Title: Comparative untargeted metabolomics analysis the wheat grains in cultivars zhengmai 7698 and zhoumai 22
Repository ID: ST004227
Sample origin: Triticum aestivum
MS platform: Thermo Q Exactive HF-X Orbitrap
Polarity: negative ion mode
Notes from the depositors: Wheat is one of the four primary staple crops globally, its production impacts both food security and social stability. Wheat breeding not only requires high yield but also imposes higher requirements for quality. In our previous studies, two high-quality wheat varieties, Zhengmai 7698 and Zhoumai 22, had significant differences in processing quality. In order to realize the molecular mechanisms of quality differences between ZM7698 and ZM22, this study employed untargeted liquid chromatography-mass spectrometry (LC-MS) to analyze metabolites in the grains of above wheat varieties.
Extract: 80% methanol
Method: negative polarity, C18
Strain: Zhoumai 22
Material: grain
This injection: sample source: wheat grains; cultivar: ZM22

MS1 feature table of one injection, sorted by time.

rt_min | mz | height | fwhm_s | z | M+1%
9.20 | 313.0784 | 1.7e6 | 6 | - | -
9.20 | 415.2255 | 1.3e6 | 8 | - | -
9.21 | 1355.6109 | 4.2e6 | 7 | 1 | 70
9.21 | 418.2574 | 2.4e6 | 4 | - | -
9.21 | 224.0273 | 1.3e6 | 10 | - | -
9.22 | 1423.5990 | 2.8e6 | 7 | - | -
9.22 | 157.0108 | 2.6e6 | 213 | - | -
9.22 | 363.2539 | 1.9e6 | 5 | - | -
9.22 | 830.2644 | 1.3e6 | 9 | - | -
9.22 | 635.3268 | 1.3e6 | 7 | - | -
9.23 | 725.3971 | 9.6e6 | 5 | 1 | 35
9.23 | 904.2682 | 8.5e6 | 10 | 1 | 34
9.23 | 679.3912 | 6.8e6 | 5 | 1 | 42
9.23 | 972.2553 | 5.6e6 | 6 | 1 | 37
9.23 | 1040.2427 | 4.1e6 | 6 | 1 | 33
9.23 | 654.6040 | 2.1e6 | 6 | 1 | 49
9.23 | 391.3216 | 1.6e6 | 8 | - | -
9.23 | 793.3847 | 1.5e6 | 4 | 1 | 53
9.23 | 471.2751 | 1.4e6 | 4 | - | -
9.23 | 762.2757 | 1.3e6 | 9 | - | -
9.23 | 342.2645 | 1.3e6 | 3 | - | -
9.24 | 606.5106 | 3.2e6 | 13 | 1 | 33
9.24 | 951.5264 | 1.6e6 | 5 | 1 | 63
9.24 | 898.2509 | 1.4e6 | 9 | - | -
9.24 | 455.3166 | 1.4e6 | 6 | - | -
9.24 | 473.3270 | 1.4e6 | 5 | - | -
9.25 | 770.6152 | 9.3e6 | 14 | 1 | 49
9.25 | 816.6209 | 4.2e6 | 13 | 1 | 55
9.26 | 121.0283 | 7.1e6 | 51 | - | -
9.26 | 453.2012 | 3.0e6 | 8 | 1 | 28
9.26 | 714.5505 | 2.6e6 | 13 | 1 | 53
9.26 | 1176.2168 | 2.0e6 | 6 | - | -
9.26 | 283.2278 | 1.4e6 | 3 | - | -
9.26 | 469.3325 | 1.4e6 | 5 | - | -
9.26 | 221.6151 | 1.4e6 | 8 | - | -
9.27 | 1026.6053 | 5.2e6 | 5 | 1 | 56
9.27 | 1108.2296 | 2.9e6 | 7 | - | -
9.27 | 395.2913 | 2.0e6 | 5 | 1 | 30
9.27 | 1094.5927 | 2.0e6 | 4 | 1 | 51
9.27 | 1162.5799 | 1.6e6 | 4 | 1 | 58
